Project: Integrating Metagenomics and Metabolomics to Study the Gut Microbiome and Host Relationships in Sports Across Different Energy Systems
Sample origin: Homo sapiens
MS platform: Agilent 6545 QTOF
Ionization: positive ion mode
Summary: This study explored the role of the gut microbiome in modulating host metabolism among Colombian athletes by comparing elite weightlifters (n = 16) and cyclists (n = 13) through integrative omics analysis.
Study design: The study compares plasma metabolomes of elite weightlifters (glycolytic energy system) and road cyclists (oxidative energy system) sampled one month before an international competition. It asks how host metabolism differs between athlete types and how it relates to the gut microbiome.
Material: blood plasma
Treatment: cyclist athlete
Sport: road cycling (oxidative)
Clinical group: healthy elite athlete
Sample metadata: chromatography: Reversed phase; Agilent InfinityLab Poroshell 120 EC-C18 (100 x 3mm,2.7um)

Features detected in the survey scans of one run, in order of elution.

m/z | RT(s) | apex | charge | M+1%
243.007 | 304 | 1.4e3 | - | -
592.354 | 306 | 4.5e3 | - | -
58.999 | 306 | 1.7e3 | - | -
444.245 | 307 | 1.9e3 | - | -
117.935 | 310 | 1.6e3 | - | -
72.946 | 311 | 2.2e3 | - | -
122.054 | 313 | 1.5e3 | - | -
114.091 | 314 | 1.6e3 | - | -
114.055 | 314 | 1.2e3 | - | -
636.380 | 315 | 4.4e3 | 1 | 26
396.801 | 315 | 2.4e3 | - | -
792.595 | 315 | 1.6e3 | - | -
99.967 | 315 | 1.3e3 | - | -
103.054 | 317 | 2.0e3 | - | -
77.039 | 317 | 1.8e3 | - | -
488.270 | 321 | 3.0e3 | - | -
99.003 | 322 | 2.7e3 | - | -
99.958 | 322 | 1.6e3 | - | -
601.267 | 323 | 4.9e3 | 1 | 26
680.405 | 323 | 2.7e3 | - | -
959.964 | 325 | 1.3e3 | - | -
453.345 | 326 | 1.4e3 | - | -
76.943 | 326 | 1.3e3 | - | -
227.128 | 327 | 1.5e3 | - | -
87.924 | 331 | 1.3e3 | - | -
300.147 | 332 | 4.6e3 | - | -
532.297 | 332 | 4.0e3 | - | -
299.140 | 332 | 3.8e3 | - | -
583.255 | 332 | 3.2e3 | - | -
293.139 | 332 | 2.8e3 | - | -
285.124 | 332 | 2.8e3 | - | -
287.139 | 332 | 1.6e3 | - | -
100.957 | 334 | 1.4e3 | - | -
149.023 | 337 | 1.2e3 | - | -
576.323 | 341 | 4.1e3 | - | -
102.946 | 343 | 1.2e3 | - | -
363.217 | 344 | 2.3e3 | - | -
331.228 | 344 | 1.2e3 | - | -
303.196 | 345 | 1.5e3 | - | -
77.941 | 345 | 1.3e3 | - | -
313.217 | 345 | 1.3e3 | - | -
416.317 | 349 | 4.5e3 | - | -
620.348 | 350 | 6.0e3 | 1 | 20
93.984 | 350 | 1.7e3 | - | -
156.042 | 352 | 1.2e3 | - | -
286.201 | 353 | 5.8e3 | - | -
165.055 | 353 | 1.5e3 | - | -
310.202 | 357 | 4.6e3 | - | -
664.377 | 357 | 4.0e3 | 1 | 26
347.222 | 357 | 2.1e3 | - | -
331.206 | 357 | 1.6e3 | - | -
87.925 | 357 | 1.3e3 | - | -
118.097 | 359 | 1.3e3 | - | -
416.353 | 360 | 5.2e3 | - | -
852.508 | 360 | 3.2e3 | - | -
229.086 | 360 | 3.1e3 | - | -
133.065 | 360 | 1.5e3 | - | -
444.312 | 361 | 2.1e3 | - | -
708.402 | 364 | 1.7e3 | - | -
402.301 | 364 | 1.3e3 | - | -
165.055 | 368 | 1.2e3 | - | -
430.331 | 369 | 2.1e3 | - | -
118.943 | 371 | 1.4e3 | - | -
103.054 | 372 | 1.7e3 | - | -
228.034 | 372 | 1.5e3 | - | -
190.087 | 372 | 1.5e3 | - | -
244.005 | 372 | 1.2e3 | - | -
299.139 | 372 | 1.2e3 | - | -
273.222 | 373 | 2.6e3 | - | -
346.009 | 373 | 2.1e3 | - | -
615.247 | 373 | 1.9e3 | - | -
77.039 | 373 | 1.6e3 | - | -
87.924 | 374 | 1.7e3 | - | -
149.023 | 375 | 1.2e3 | - | -
121.101 | 377 | 1.2e3 | - | -
327.195 | 378 | 4.2e3 | - | -
345.207 | 378 | 2.1e3 | - | -
269.190 | 378 | 1.7e3 | - | -
118.098 | 378 | 1.2e3 | - | -
144.102 | 379 | 1.4e3 | - | -
229.144 | 380 | 3.9e3 | - | -
206.917 | 380 | 1.3e3 | - | -
255.211 | 381 | 1.8e3 | - | -
156.975 | 382 | 1.5e3 | - | -
300.217 | 383 | 1.4e3 | - | -
310.201 | 384 | 3.1e3 | - | -
70.942 | 384 | 2.2e3 | - | -
440.316 | 386 | 2.3e3 | - | -
332.243 | 387 | 6.5e3 | - | -
112.099 | 387 | 1.5e3 | - | -
193.086 | 391 | 6.6e3 | 1 | 18
77.039 | 391 | 2.5e3 | - | -
103.054 | 391 | 1.9e3 | - | -
150.068 | 391 | 1.7e3 | - | -
121.065 | 392 | 5.4e3 | 1 | 14
211.097 | 392 | 3.0e3 | - | -
135.080 | 392 | 2.8e3 | - | -
105.070 | 392 | 2.1e3 | - | -
121.072 | 392 | 1.5e3 | - | -
312.217 | 393 | 3.3e3 | - | -
